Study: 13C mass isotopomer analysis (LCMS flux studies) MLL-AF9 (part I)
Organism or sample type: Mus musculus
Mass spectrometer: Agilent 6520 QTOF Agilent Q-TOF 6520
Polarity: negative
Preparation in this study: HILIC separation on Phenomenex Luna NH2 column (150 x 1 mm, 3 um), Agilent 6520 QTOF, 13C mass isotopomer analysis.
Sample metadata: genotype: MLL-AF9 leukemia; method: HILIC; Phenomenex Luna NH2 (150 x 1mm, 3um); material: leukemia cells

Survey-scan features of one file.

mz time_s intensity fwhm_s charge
263.005 977 5.4e3 20 -
308.923 977 1.6e3 14 -
326.934 978 3.8e3 5 -
295.878 979 1.3e3 11 -
408.879 979 1.3e3 12 -
338.887 980 3.2e3 14 -
268.870 980 1.3e3 19 -
294.879 981 6.2e3 12 -
356.840 981 5.7e3 12 -
392.857 981 3.7e3 13 -
235.913 981 3.4e3 12 -
78.959 981 2.5e3 21 -
678.237 981 2.5e3 24 -
358.879 981 1.4e3 11 -
315.881 982 2.5e3 11 -
454.817 982 2.5e3 10 -
234.007 982 2.4e3 9 -
559.067 982 2.3e3 27 1
428.850 982 2.0e3 13 -
297.868 982 1.8e3 13 -
237.903 982 1.7e3 13 -
452.823 982 1.6e3 12 -
238.902 982 1.6e3 15 -
444.031 982 1.6e3 15 -
178.883 982 1.5e3 12 -
112.040 982 1.5e3 12 -
206.870 982 1.4e3 42 -
494.783 982 1.4e3 10 1
432.825 982 1.3e3 12 -
635.254 982 1.3e3 17 -
156.934 983 5.7e3 19 -
232.912 983 5.7e3 7 -
394.846 983 5.4e3 11 1
198.918 983 4.9e3 19 -
390.866 983 3.2e3 14 1
175.946 983 2.9e3 19 -
514.781 983 2.2e3 10 -
332.903 983 1.8e3 10 -
512.790 983 1.7e3 11 -
278.859 983 1.5e3 12 -
229.011 983 1.4e3 16 -
434.814 984 5.9e3 10 1
330.898 984 5.6e3 11 -
326.936 984 2.8e3 10 -
316.879 984 2.6e3 12 -
450.833 984 2.2e3 14 -
298.867 984 1.9e3 9 -
291.029 984 1.6e3 24 -
352.857 984 1.5e3 19 -
311.168 984 1.5e3 17 -
190.018 984 1.5e3 11 -
776.210 984 1.4e3 17 -
154.939 985 4.7e3 22 -
372.856 985 3.3e3 14 -
336.889 985 2.2e3 15 -
158.926 985 1.8e3 13 -
274.877 985 1.4e3 14 -
354.850 985 1.3e3 13 -
138.924 985 1.3e3 16 -
194.905 986 4.6e3 10 1
132.896 986 1.3e3 18 -
135.894 987 2.8e3 17 -
250.859 987 1.7e3 23 -
132.899 987 1.5e3 9 -
235.181 988 1.2e3 14 -
714.212 989 1.4e3 26 -
825.906 990 5.5e3 9 3
170.897 990 2.4e3 43 -
991.089 991 5.2e3 9 -
832.235 991 3.8e3 8 -
832.069 991 3.7e3 8 3
832.569 991 2.3e3 7 -
999.080 991 2.2e3 8 -
996.287 991 1.5e3 10 -
708.054 991 1.3e3 5 -
999.279 992 2.5e3 9 1
995.889 992 2.4e3 9 -
825.741 992 2.2e3 8 -
999.478 992 2.0e3 10 -
235.912 992 1.9e3 11 -
995.690 992 1.8e3 8 -
286.910 992 1.8e3 6 -
999.679 992 1.4e3 9 -
832.893 992 1.2e3 8 -
312.896 996 5.0e3 6 -
324.947 996 1.3e3 7 -
318.095 997 2.5e3 12 -
374.151 998 2.8e3 12 -
146.045 998 1.6e3 6 -
214.905 998 1.3e3 5 -
361.136 998 1.3e3 9 -
360.139 999 5.4e3 11 -
243.059 999 4.2e3 9 -
346.120 999 3.4e3 8 -
128.034 999 2.2e3 15 -
146.043 999 1.5e3 15 -
266.032 999 1.3e3 7 -
132.029 1000 4.2e3 8 -
113.034 1000 3.5e3 8 -
160.839 1000 2.6e3 7 -
205.035 1001 2.2e3 7 -
135.893 1001 1.4e3 14 -
300.040 1002 2.3e3 9 -
443.131 1003 2.5e3 28 -
210.930 1003 1.8e3 14 -
458.059 1003 1.5e3 10 -
115.074 1003 1.5e3 7 -
249.033 1004 2.9e3 11 -
482.007 1004 1.7e3 9 -
400.007 1004 1.6e3 10 -
384.032 1005 2.1e3 9 -
460.025 1005 1.3e3 8 -
771.284 1006 5.9e3 8 1
307.074 1006 4.6e3 6 -
440.027 1006 4.4e3 9 1
420.008 1006 2.4e3 9 -
308.075 1006 2.0e3 27 -
497.982 1006 1.9e3 9 -
336.896 1006 1.7e3 25 -
271.155 1006 1.6e3 11 -
513.294 1006 1.3e3 16 -
422.009 1006 1.3e3 10 -
435.979 1007 3.1e3 10 -
283.263 1008 2.0e3 97 -
246.060 1008 1.6e3 8 -
155.044 1008 1.3e3 5 -
276.929 1010 2.5e3 17 -
197.807 1010 2.2e3 112 -
405.155 1010 1.5e3 79 -
372.969 1011 5.0e3 13 1
262.056 1011 1.7e3 7 -
87.008 1012 4.6e3 10 -
371.973 1012 1.3e3 10 -
85.029 1013 5.1e3 10 -
425.090 1013 3.9e3 11 1
319.076 1013 1.4e3 11 -
154.997 1014 3.2e3 12 -
346.053 1014 2.5e3 7 -
67.019 1014 1.5e3 8 -
410.082 1015 3.2e3 11 -
192.957 1015 1.6e3 40 -
195.810 1015 1.6e3 60 -
130.996 1015 1.3e3 11 -
207.068 1016 2.0e3 159 -
384.995 1018 1.3e3 10 -
353.004 1019 3.9e3 8 -
425.016 1019 1.3e3 7 -
346.060 1021 2.1e3 15 -
143.106 1021 1.6e3 36 -
685.201 1022 1.8e3 12 -
261.060 1022 1.3e3 8 -
635.248 1023 1.9e3 155 -
489.271 1023 1.7e3 7 -
214.912 1023 1.3e3 37 -
160.043 1024 5.2e3 9 1
230.012 1024 2.4e3 10 -
661.072 1024 1.3e3 8 -
307.990 1024 1.3e3 4 -
423.090 1025 2.2e3 13 -
192.958 1025 1.3e3 12 -
317.095 1026 1.7e3 24 -
488.271 1026 1.5e3 38 -
246.047 1026 1.3e3 5 -
325.031 1027 3.9e3 130 1
663.046 1027 1.3e3 12 -
388.130 1028 2.8e3 250 -
261.055 1028 1.4e3 4 -
521.109 1029 1.6e3 38 -
436.103 1029 1.5e3 10 -
422.090 1030 4.3e3 10 -
330.077 1030 1.6e3 34 -
545.285 1030 1.2e3 22 -
175.042 1031 5.3e3 98 1
380.904 1031 2.1e3 62 -
346.064 1031 1.7e3 9 -
452.099 1031 1.6e3 6 -
488.265 1031 1.5e3 26 -
452.094 1032 1.8e3 7 -
189.039 1032 1.6e3 11 -
237.005 1032 1.5e3 7 -
621.037 1033 4.6e3 10 1
307.081 1033 2.4e3 11 -
276.050 1033 1.2e3 33 -
271.157 1034 1.7e3 22 -
147.024 1034 1.5e3 14 -
154.995 1034 1.3e3 7 -
173.006 1035 2.8e3 11 -
288.066 1035 1.4e3 30 -
458.219 1035 1.3e3 81 -
399.050 1035 1.2e3 60 -
210.932 1036 1.9e3 24 -
415.174 1036 1.3e3 33 -
271.999 1037 5.2e3 10 -
347.087 1037 2.0e3 41 -
390.127 1037 1.4e3 27 -
272.089 1037 1.2e3 47 -
372.137 1037 1.2e3 19 -
274.051 1038 2.8e3 252 -
616.981 1038 2.3e3 9 -
330.082 1038 1.5e3 22 -
402.994 1039 2.6e3 10 -
329.092 1039 2.2e3 58 -
742.066 1040 3.8e3 9 1
115.074 1040 1.7e3 9 -
502.254 1040 1.4e3 99 -
970.471 1040 1.3e3 8 1
620.019 1041 1.8e3 8 -
192.958 1041 1.5e3 26 -
312.904 1042 4.5e3 10 -
271.156 1042 2.4e3 139 -
519.110 1043 2.6e3 57 -
314.904 1043 2.1e3 55 -
346.061 1044 1.7e3 9 -
195.032 1044 1.7e3 55 -
210.930 1044 1.7e3 11 -
235.181 1045 1.3e3 56 -
871.403 1047 1.4e3 10 1
435.197 1047 1.3e3 8 -
443.131 1048 3.4e3 59 -
115.077 1048 1.5e3 4 -
152.985 1049 1.8e3 9 -
196.975 1050 6.2e3 9 -
374.140 1050 1.3e3 30 -
129.019 1051 5.0e3 8 -
184.984 1051 4.3e3 9 -
173.005 1051 3.1e3 11 -
261.057 1051 1.5e3 46 -
360.143 1051 1.2e3 10 -
460.227 1052 1.3e3 50 -
479.298 1053 1.7e3 10 -
327.034 1053 1.5e3 13 -
85.029 1053 1.3e3 10 -
372.132 1054 1.3e3 8 -
697.339 1055 1.3e3 15 -
358.154 1056 1.5e3 59 -
431.177 1057 1.3e3 83 -
143.106 1058 1.8e3 95 -
288.066 1058 1.4e3 54 -
386.013 1060 1.4e3 9 -
475.939 1061 3.2e3 11 -
439.965 1061 1.8e3 10 -
141.016 1061 1.6e3 40 -
488.266 1061 1.6e3 14 -
263.005 1061 1.3e3 16 -
210.933 1064 1.9e3 23 -
59.014 1064 1.8e3 6 -
143.108 1064 1.6e3 14 -
477.938 1064 1.4e3 10 -
664.325 1064 1.2e3 29 1
246.967 1065 1.9e3 8 -
235.179 1065 1.4e3 29 -
440.130 1067 3.0e3 9 -
489.273 1068 2.4e3 70 -
317.095 1068 1.8e3 28 -
327.035 1068 1.5e3 15 -
503.272 1070 2.4e3 148 -
283.262 1070 1.8e3 33 1
346.065 1070 1.7e3 22 -
333.106 1070 1.3e3 37 -
959.072 1071 2.0e3 7 3
327.030 1071 1.4e3 10 -
718.808 1072 2.0e3 9 2
719.056 1072 1.9e3 12 -
390.124 1072 1.6e3 8 -
498.908 1073 1.8e3 10 -
476.922 1074 3.0e3 11 -
424.975 1074 3.0e3 11 -
514.881 1074 2.8e3 12 1
323.029 1074 2.5e3 12 -
210.930 1074 2.0e3 30 -
460.951 1074 1.2e3 10 -
480.969 1075 2.0e3 11 -
478.920 1075 1.5e3 12 -
830.023 1076 1.9e3 8 -
853.050 1078 5.9e3 8 1
521.935 1078 5.6e3 13 1
158.925 1078 3.8e3 12 -
928.962 1078 1.9e3 12 1
347.082 1078 1.9e3 12 -
328.045 1078 1.6e3 10 -
891.004 1079 3.7e3 8 1
561.952 1079 2.2e3 11 -
928.957 1079 2.1e3 10 1
541.945 1079 1.5e3 9 1
444.993 1079 1.4e3 10 -
234.920 1079 1.4e3 55 -
383.999 1080 4.9e3 10 -
408.010 1080 4.3e3 10 -
613.838 1080 2.0e3 10 -
611.841 1080 1.7e3 13 1
595.864 1080 1.5e3 7 -
134.047 1080 1.4e3 10 -
597.866 1080 1.3e3 12 -
192.961 1081 1.6e3 9 -
595.868 1081 1.3e3 10 -
148.864 1081 1.3e3 7 -
573.877 1081 1.3e3 12 -
255.233 1083 2.3e3 9 -
830.354 1083 1.6e3 9 3
543.284 1083 1.3e3 103 -
527.277 1085 1.4e3 60 1
330.079 1086 1.7e3 86 -
519.114 1086 1.4e3 14 -
333.104 1087 1.3e3 16 -
471.253 1088 1.4e3 6 -
171.138 1088 1.2e3 38 -
474.232 1088 1.2e3 4 -
313.907 1089 1.4e3 29 -
533.174 1090 1.6e3 9 -
329.091 1093 2.1e3 30 -
170.906 1093 1.2e3 8 -
345.089 1095 3.6e3 265 -
443.135 1095 2.2e3 25 -
444.237 1095 2.0e3 246 -
672.222 1095 1.7e3 30 -
519.110 1095 1.3e3 42 -
487.280 1096 4.2e3 284 -
458.218 1096 1.4e3 18 -
431.173 1097 1.4e3 21 -
422.106 1097 1.3e3 49 -
327.031 1098 1.5e3 8 -
110.898 1099 2.2e3 112 -
248.043 1099 1.5e3 51 -
499.276 1099 1.3e3 67 -
197.805 1100 2.1e3 14 -
195.031 1100 1.6e3 44 -
294.992 1100 1.6e3 29 -
289.091 1100 1.3e3 14 -
311.911 1101 1.5e3 26 -
527.275 1101 1.3e3 46 -
210.931 1102 2.1e3 31 -
327.026 1103 1.3e3 7 -
331.103 1104 2.9e3 113 -
112.895 1104 1.9e3 138 -
389.121 1105 1.8e3 110 -
358.155 1105 1.8e3 50 -
261.056 1105 1.6e3 40 -
423.093 1106 1.3e3 34 -
288.068 1107 1.4e3 20 -
415.176 1107 1.3e3 48 -
471.257 1108 1.6e3 38 -
458.223 1108 1.4e3 12 -
235.180 1108 1.3e3 123 -
108.901 1109 1.2e3 40 -
423.097 1111 1.4e3 8 -
470.255 1112 4.4e3 46 -
276.048 1112 1.4e3 53 -
489.274 1114 2.3e3 70 -
283.262 1114 1.9e3 79 -
488.270 1114 1.6e3 37 -
248.043 1114 1.5e3 40 -
460.227 1115 1.3e3 39 -
289.093 1115 1.3e3 8 -
402.011 1116 1.4e3 13 -
368.998 1117 4.0e3 9 1
519.931 1117 2.6e3 12 -
380.013 1117 2.4e3 11 -
403.552 1117 2.1e3 9 -
573.950 1117 1.3e3 12 -
808.118 1118 3.9e3 11 1
406.953 1118 1.8e3 8 -
134.048 1118 1.7e3 6 -
846.071 1118 1.5e3 8 -
499.276 1118 1.3e3 19 -
208.534 1119 2.7e3 11 -
522.030 1119 2.6e3 11 1
484.045 1119 2.5e3 10 1
172.521 1119 1.5e3 8 -
502.258 1119 1.3e3 13 -
230.528 1120 5.9e3 11 2
260.511 1120 1.8e3 11 -
269.516 1120 1.2e3 9 -
360.969 1122 2.7e3 13 -
450.875 1122 1.8e3 14 -
134.045 1123 2.1e3 14 -
434.899 1123 1.2e3 16 -
601.895 1124 3.3e3 12 -
655.832 1124 2.2e3 12 1
603.922 1124 2.1e3 9 -
523.991 1124 1.4e3 7 -
693.796 1124 1.2e3 11 -
158.924 1125 4.3e3 13 -
192.957 1125 4.1e3 14 -
408.010 1125 2.7e3 11 -
563.932 1125 2.5e3 10 1
524.959 1125 2.1e3 10 -
639.858 1125 1.8e3 13 -
691.797 1125 1.3e3 13 -
565.928 1126 3.8e3 12 1
148.862 1126 3.0e3 21 -
580.908 1126 1.9e3 11 -
553.901 1126 1.3e3 11 -
583.899 1126 1.3e3 10 -
170.906 1126 1.2e3 19 -
479.970 1127 2.9e3 12 -
174.989 1127 2.0e3 20 -
515.947 1127 2.0e3 11 -
594.849 1127 1.8e3 14 -
517.943 1127 1.5e3 10 -
168.911 1127 1.5e3 16 -
